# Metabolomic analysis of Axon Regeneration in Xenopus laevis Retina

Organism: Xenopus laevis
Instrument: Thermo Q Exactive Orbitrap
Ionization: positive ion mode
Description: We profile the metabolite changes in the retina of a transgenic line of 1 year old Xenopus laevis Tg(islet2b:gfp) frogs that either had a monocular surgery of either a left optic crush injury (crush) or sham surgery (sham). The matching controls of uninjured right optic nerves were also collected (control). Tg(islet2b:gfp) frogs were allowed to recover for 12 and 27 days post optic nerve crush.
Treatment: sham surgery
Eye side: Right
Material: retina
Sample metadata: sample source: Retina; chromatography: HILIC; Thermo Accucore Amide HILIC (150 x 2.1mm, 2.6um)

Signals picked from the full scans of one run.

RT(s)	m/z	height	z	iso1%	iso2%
281	602.3912	1.4e5	-	-	-
281	600.3755	1.4e5	-	-	-
281	130.0973	1.3e5	-	-	-
281	85.0764	9.9e4	-	-	-
281	183.1124	9.1e4	-	-	-
281	270.0905	8.3e4	-	-	-
282	94.0654	4.8e5	-	-	-
282	80.0499	4.2e5	-	-	-
282	83.0563	2.3e5	-	-	-
282	550.3291	9.4e4	-	-	-
282	83.0684	9.1e4	-	-	-
282	215.1248	7.2e4	-	-	-
283	460.2082	7.8e5	-	-	-
283	476.2396	7.2e5	-	-	-
283	212.9854	2.1e5	-	-	-
284	233.1279	9.6e4	-	-	-
284	119.1444	8.0e4	-	-	-
287	521.3333	3.8e5	-	-	-
287	206.1018	1.9e5	-	-	-
287	164.0913	1.7e5	-	-	-
287	169.0966	1.2e5	-	-	-
287	205.1428	8.2e4	-	-	-
287	125.0708	7.0e4	-	-	-
288	135.0913	6.7e5	-	-	-
288	485.3568	3.7e5	-	-	-
288	139.0862	2.4e5	-	-	-
288	83.0527	1.2e5	-	-	-
288	211.1071	6.9e4	-	-	-
289	881.5852	8.1e4	-	-	-
290	228.1013	1.0e5	-	-	-
290	444.3306	9.3e4	-	-	-
290	236.1500	8.6e4	-	-	-
290	209.1643	7.8e4	-	-	-
290	808.5735	6.9e4	-	-	-
290	319.2946	6.8e4	-	-	-
291	304.2989	8.5e5	1	24	-
291	205.0789	6.1e5	1	14	-
291	166.0720	3.8e5	-	-	-
291	300.3252	3.7e5	-	-	-
291	316.2109	3.0e5	-	-	-
291	337.2395	2.6e5	-	-	-
291	360.3613	2.2e5	1	31	-
291	194.1535	1.7e5	-	-	-
291	200.1656	1.6e5	-	-	-
291	228.2680	1.4e5	-	-	-
291	780.5518	1.3e5	-	-	-
291	348.2094	1.2e5	-	-	-
291	123.0682	1.1e5	-	-	-
291	233.2006	1.0e5	-	-	-
291	243.1485	9.7e4	-	-	-
291	212.1428	9.7e4	-	-	-
291	228.2316	9.2e4	-	-	-
291	566.3439	9.1e4	-	-	-
291	526.3109	8.8e4	-	-	-
291	326.3771	7.9e4	-	-	-
291	522.3176	7.9e4	-	-	-
291	230.2473	7.0e4	-	-	-
292	178.0719	4.5e5	-	-	-
292	834.5988	3.9e5	1	40	-
292	878.5668	3.9e5	1	53	-
292	807.5707	3.1e5	1	25	-
292	804.5516	2.5e5	-	-	-
292	324.1502	2.4e5	-	-	-
292	344.2269	2.2e5	-	-	-
292	734.5689	2.0e5	-	-	-
292	836.5200	2.0e5	1	68	-
292	286.3369	2.0e5	-	-	-
292	832.5828	1.6e5	-	-	-
292	257.3024	1.4e5	-	-	-
292	838.5364	1.2e5	1	64	-
292	272.2575	1.1e5	-	-	-
292	352.1814	1.0e5	-	-	-
292	270.3146	1.0e5	-	-	-
292	286.3096	8.9e4	-	-	-
292	432.2369	8.8e4	-	-	-
292	346.3094	8.2e4	-	-	-
292	782.5676	7.2e4	-	-	-
293	199.0007	8.2e5	-	-	-
293	133.0758	3.6e5	-	-	-
293	225.0713	1.9e5	-	-	-
293	138.0425	1.1e5	-	-	-
293	460.2679	1.1e5	-	-	-
293	730.5361	1.1e5	-	-	-
293	298.3459	8.0e4	-	-	-
293	854.5669	8.0e4	-	-	-
294	759.5709	9.0e4	-	-	-
294	224.1850	7.4e4	-	-	-
295	432.2792	1.7e5	-	-	-
295	200.1653	1.5e5	-	-	-
295	258.2784	1.2e5	-	-	-
295	320.2883	1.1e5	-	-	-
295	610.3698	9.5e4	-	-	-
295	526.3134	8.9e4	-	-	-
295	781.5548	8.6e4	-	-	-
295	284.3221	7.5e4	-	-	-
295	549.2768	7.3e4	-	-	-
295	572.3695	7.3e4	-	-	-
295	569.3179	7.2e4	-	-	-
296	626.3911	8.1e5	1	38	-
296	337.1453	7.3e5	1	19	-
296	295.1280	6.1e5	-	-	-
296	580.4069	2.9e5	1	28	-
296	195.0984	2.1e5	-	-	-
296	165.0505	1.7e5	-	-	-
296	554.3915	1.6e5	-	-	-
296	172.1327	1.3e5	-	-	-
296	83.0532	1.0e5	-	-	-
296	600.3752	9.4e4	-	-	-
296	274.2004	8.8e4	-	-	-
296	223.1548	8.3e4	-	-	-
297	86.0968	8.5e5	-	-	-
297	244.0921	8.2e5	1	11	-
297	254.1590	5.5e5	1	10	-
297	246.1693	4.6e5	1	18	-
297	115.0866	3.2e5	-	-	-
297	141.1019	2.7e5	-	-	-
297	168.1127	2.4e5	-	-	-
297	153.1019	2.1e5	-	-	-
297	150.0770	1.5e5	-	-	-
297	130.1224	1.5e5	-	-	-
297	112.0506	1.4e5	-	-	-
297	296.2422	1.2e5	-	-	-
297	188.0701	1.2e5	-	-	-
297	196.1439	1.2e5	-	-	-
297	182.1284	1.2e5	-	-	-
297	572.2970	1.2e5	-	-	-
297	591.3232	1.1e5	-	-	-
297	174.0382	1.1e5	-	-	-
297	85.0764	1.1e5	-	-	-
297	167.1175	9.7e4	-	-	-
297	83.0405	9.5e4	-	-	-
297	669.2692	9.5e4	-	-	-
297	296.2091	9.0e4	-	-	-
297	307.1213	9.0e4	-	-	-
297	123.0916	8.0e4	-	-	-
297	109.0761	7.2e4	-	-	-
297	615.3385	6.8e4	-	-	-
298	131.0813	3.3e5	-	-	-
298	155.0868	3.3e5	-	-	-
298	74.0606	3.1e5	-	-	-
298	117.1135	2.6e5	-	-	-
298	592.2629	1.3e5	-	-	-
298	160.1328	1.2e5	-	-	-
298	171.1123	9.7e4	-	-	-
298	585.3729	7.0e4	-	-	-
298	128.0704	6.9e4	-	-	-
300	222.0543	1.9e5	-	-	-
300	358.2060	7.6e4	-	-	-
300	224.1751	7.6e4	-	-	-
301	153.0898	8.8e5	-	-	-
301	106.0864	3.6e5	-	-	-
301	485.3570	3.3e5	-	-	-
301	83.0565	2.2e5	-	-	-
301	83.0680	8.3e4	-	-	-
302	181.0279	2.5e5	-	-	-
302	284.0981	1.8e5	-	-	-
302	523.3309	1.5e5	-	-	-
302	168.1257	1.3e5	-	-	-
302	522.3374	1.1e5	-	-	-
302	402.2322	9.5e4	-	-	-
302	441.3310	8.9e4	-	-	-
302	477.3077	8.4e4	-	-	-
302	211.1302	8.1e4	-	-	-
302	195.1600	8.0e4	-	-	-
302	314.1799	7.0e4	-	-	-
303	134.0809	4.6e5	-	-	-
304	82.0656	3.3e5	-	-	-
305	197.0003	5.1e5	-	-	-
305	241.0488	4.7e5	-	-	-
305	237.0297	2.4e5	-	-	-
305	238.0266	1.8e5	-	-	-
305	150.0770	8.5e4	-	-	-
306	129.1021	5.6e5	-	-	-
306	302.1952	3.7e5	1	14	-
306	521.3336	3.4e5	-	-	-
306	208.1439	3.3e5	-	-	-
306	139.0863	2.8e5	-	-	-
306	207.1123	2.7e5	-	-	-
306	273.1664	2.7e5	-	-	-
306	322.2207	2.6e5	-	-	-
306	232.1537	2.3e5	-	-	-
306	240.1798	2.1e5	-	-	-
306	114.1107	1.7e5	-	-	-
306	319.1354	1.3e5	-	-	-
306	131.1177	1.3e5	-	-	-
306	363.1613	1.1e5	-	-	-
306	486.3605	9.0e4	-	-	-
306	125.0708	8.6e4	-	-	-
306	275.1093	7.9e4	-	-	-
306	322.2268	7.8e4	-	-	-
306	79.0421	7.4e4	-	-	-
307	173.1280	4.2e5	-	-	-
307	120.0807	3.2e5	-	-	-
307	103.0585	1.5e5	-	-	-
312	332.3301	2.2e5	-	-	-
312	548.2733	1.8e5	-	-	-
312	261.1300	8.1e4	-	-	-
313	83.0405	7.2e4	-	-	-
315	90.0917	6.6e5	-	-	-
315	345.2060	1.6e5	-	-	-
